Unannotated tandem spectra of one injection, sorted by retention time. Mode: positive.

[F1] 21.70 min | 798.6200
#m/z, Abund [%]
184.017, 100
185.003, 16
186.118, 2
798.614, 5

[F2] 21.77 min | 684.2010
#m/z, Abund [%]
147.065, 7
149.045, 32
167.055, 4
207.032, 8
221.084, 46
223.063, 6
225.043, 29
239.095, 15
266.999, 9
281.051, 19
285.010, 18
295.104, 4
299.061, 15
324.984, 2
341.017, 100
342.995, 2
355.070, 73
359.028, 84
400.985, 16
415.037, 3
418.995, 5
429.088, 39
475.003, 8
489.055, 4

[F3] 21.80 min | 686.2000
#m/z, Abund [%]
147.066, 16
149.045, 73
150.043, 8
151.042, 10
207.032, 10
221.084, 65
222.085, 21
223.080, 23
225.043, 46
226.041, 10
227.039, 14
239.095, 23
266.997, 12
281.051, 23
282.052, 7
283.049, 13
285.010, 34
287.005, 16
299.061, 18
301.059, 10
341.018, 86
342.018, 48
343.015, 100
355.070, 51
356.071, 32
357.068, 62
359.028, 70
360.028, 37
361.026, 79
400.985, 13
402.983, 20
429.091, 13
430.087, 12
431.086, 35
477.001, 10
668.440, 8

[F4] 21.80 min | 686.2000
#m/z, Abund [%]
221.109, 2
281.054, 2
340.414, 3
341.095, 12
342.111, 4
343.117, 15
355.118, 11
356.086, 10
357.044, 16
359.265, 3
361.087, 2
429.074, 52
430.096, 37
431.079, 100
446.241, 2
447.184, 2
668.731, 6
669.464, 10

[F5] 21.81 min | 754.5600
#m/z, Abund [%]
294.269, 2
295.304, 2
361.259, 16
362.255, 29
363.248, 17
392.286, 66
393.269, 100
394.257, 54
613.536, 3
735.598, 4
736.545, 28

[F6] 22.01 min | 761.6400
#m/z, Abund [%]
184.061, 100
185.042, 34
186.034, 12
743.625, 23

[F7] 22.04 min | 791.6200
#m/z, Abund [%]
125.000, 4
184.073, 100
185.077, 31
186.078, 20

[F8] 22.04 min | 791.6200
#m/z, Abund [%]
184.022, 100
185.023, 31
186.040, 15
576.567, 2
762.121, 3
782.039, 3

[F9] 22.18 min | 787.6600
#m/z, Abund [%]
184.023, 100
185.010, 30
186.114, 11
768.782, 3
769.719, 20

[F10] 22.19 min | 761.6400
#m/z, Abund [%]
184.056, 100
185.043, 26
186.128, 10
615.592, 2
637.589, 6
742.629, 2
743.658, 14

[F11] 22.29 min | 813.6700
#m/z, Abund [%]
184.016, 100
185.009, 31
186.020, 8
794.682, 6
795.608, 25
796.595, 2

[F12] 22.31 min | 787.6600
#m/z, Abund [%]
184.040, 100
185.065, 23
186.073, 10
768.714, 4
769.650, 23

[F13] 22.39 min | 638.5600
#m/z, Abund [%]
337.208, 8
338.259, 16
339.230, 19
340.234, 17
341.248, 12
603.435, 100
620.645, 4
621.485, 85

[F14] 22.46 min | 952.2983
#m/z, Abund [%]
237.069, 22
311.113, 3
607.104, 5
681.163, 11
902.305, 15
903.216, 100

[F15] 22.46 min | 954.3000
#m/z, Abund [%]
163.060, 4
207.069, 3
223.064, 5
237.079, 100
238.080, 24
239.076, 19
311.098, 5
312.099, 2
313.095, 2

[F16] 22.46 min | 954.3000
#m/z, Abund [%]
237.042, 19
238.060, 6
239.111, 3
311.064, 2
609.148, 3
681.069, 3
682.145, 3
683.133, 8
903.650, 9
904.457, 28
905.186, 100

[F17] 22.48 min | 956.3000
#m/z, Abund [%]
163.061, 5
223.064, 6
225.060, 3
237.079, 100
238.080, 42
239.076, 49
240.077, 9
241.072, 3
311.097, 5
312.099, 2
313.096, 3

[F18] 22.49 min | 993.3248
#m/z, Abund [%]
547.453, 24
553.886, 42
554.626, 11
564.585, 12
577.194, 11
605.567, 34
783.621, 22
810.602, 86
890.779, 19
895.956, 56
930.541, 13
934.029, 42
934.698, 100
947.977, 44
954.878, 13
976.618, 34
984.313, 42
986.703, 12

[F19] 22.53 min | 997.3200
#m/z, Abund [%]
221.162, 8
355.226, 30
467.363, 24
473.352, 12
546.472, 43
570.050, 17
628.507, 11
666.273, 45
713.121, 17
742.384, 14
745.673, 38
751.679, 36
825.526, 19
828.479, 30
836.220, 4
847.717, 12
857.713, 7
865.521, 10
874.259, 6
895.539, 4
924.638, 8
934.263, 15
936.928, 28
937.557, 13
939.520, 66
943.086, 15
951.495, 18
952.109, 8
959.663, 13
961.789, 8
978.988, 14
979.731, 100
981.113, 48

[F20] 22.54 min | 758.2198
#m/z, Abund [%]
147.066, 16
149.045, 63
167.055, 8
184.073, 3
207.032, 9
209.012, 2
221.084, 49
223.064, 4
225.043, 30
239.095, 15
266.999, 7
281.051, 100
285.010, 13
295.103, 4
299.062, 74
324.986, 3
326.966, 11
341.018, 72
344.977, 16
355.070, 49
359.029, 56
400.984, 6
415.037, 62
429.088, 20
460.952, 3
475.004, 8
503.108, 5

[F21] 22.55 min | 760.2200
#m/z, Abund [%]
147.066, 23
149.045, 91
150.044, 11
151.042, 14
167.055, 12
184.073, 23
207.032, 10
221.084, 59
222.085, 19
223.080, 15
225.043, 37
226.043, 10
227.040, 10
239.095, 18
281.051, 100
282.051, 37
283.048, 48
285.009, 13
299.062, 75
300.062, 32
301.059, 36
341.018, 60
342.018, 32
343.015, 46
344.975, 15
355.070, 37
356.070, 20
357.067, 33
359.028, 41
360.029, 23
361.026, 31
415.036, 39
416.037, 26
417.034, 50
429.088, 12
431.088, 16

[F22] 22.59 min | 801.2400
#m/z, Abund [%]
183.999, 100
184.959, 12
782.540, 21
783.653, 4

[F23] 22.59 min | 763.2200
#m/z, Abund [%]
146.982, 9
147.065, 12
149.045, 42
150.044, 10
151.041, 21
184.073, 100
185.077, 10
221.084, 17
222.085, 11
223.081, 18
225.043, 15
227.039, 9
281.051, 18
282.051, 22
283.048, 33
284.048, 22
299.061, 17
300.062, 17
301.059, 27
302.059, 15
342.018, 11
343.015, 26
344.015, 22
345.012, 9
357.066, 16
358.067, 13
360.030, 9
361.026, 21
362.026, 17
363.024, 8
417.035, 16
418.034, 20
419.032, 13
420.033, 8
638.584, 51
639.587, 13

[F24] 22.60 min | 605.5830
#m/z, Abund [%]
299.233, 81
300.261, 3
345.302, 5
346.305, 77
569.664, 7
570.514, 100
588.483, 97

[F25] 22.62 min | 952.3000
#m/z, Abund [%]
237.040, 21
311.060, 3
355.092, 2
607.113, 4
681.173, 11
902.461, 18
903.193, 100

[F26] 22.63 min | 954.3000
#m/z, Abund [%]
237.071, 17
238.067, 3
239.096, 4
311.099, 2
681.467, 2
683.178, 9
904.313, 16
905.222, 100

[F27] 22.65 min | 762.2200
#m/z, Abund [%]
147.066, 32
149.045, 100
150.044, 21
151.041, 36
184.073, 88
221.084, 54
222.084, 25
223.080, 40
225.043, 29
227.039, 30
239.095, 18
281.051, 74
282.051, 55
283.048, 84
284.047, 22
299.062, 57
300.062, 40
301.059, 81
302.060, 17
341.017, 34
342.018, 35
343.015, 71
344.016, 25
345.012, 25
346.974, 18
355.068, 24
357.067, 55
359.030, 28
360.029, 22
361.026, 58
362.027, 23
416.036, 19
417.034, 64
418.037, 35
419.032, 31
431.086, 23

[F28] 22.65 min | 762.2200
#m/z, Abund [%]
184.128, 22
221.194, 7
266.927, 9
281.032, 74
282.048, 43
283.073, 100
284.086, 29
285.039, 29
285.994, 5
299.172, 17
299.936, 7
301.197, 16
302.175, 9
303.139, 7
341.074, 7
342.060, 14
343.122, 15
344.005, 11
355.133, 6
356.155, 7
357.109, 12
358.013, 6
359.056, 13
417.040, 12
419.104, 6
429.150, 10
430.078, 19
431.106, 57
432.083, 33
433.057, 32
503.283, 11
504.234, 20
505.080, 95
506.106, 61
507.174, 85
638.653, 25

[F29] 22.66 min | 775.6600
#m/z, Abund [%]
184.031, 100
185.045, 28
186.007, 8
650.565, 3
651.600, 3
756.619, 10
757.644, 15

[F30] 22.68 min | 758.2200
#m/z, Abund [%]
147.066, 18
149.045, 67
167.055, 9
207.032, 7
221.084, 51
223.063, 3
225.043, 31
239.095, 17
266.999, 6
281.051, 100
285.009, 14
295.103, 4
299.061, 74
324.986, 2
326.966, 10
341.017, 69
344.976, 17
355.070, 49
359.028, 54
400.985, 4
415.037, 62
429.088, 18
460.950, 3
475.003, 8
503.109, 5

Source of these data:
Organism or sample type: Homo sapiens
Acquired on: LTQ Velos ETD
Material: blood plasma
Method: LC-MS/MS lipidomics positive mode
Clinical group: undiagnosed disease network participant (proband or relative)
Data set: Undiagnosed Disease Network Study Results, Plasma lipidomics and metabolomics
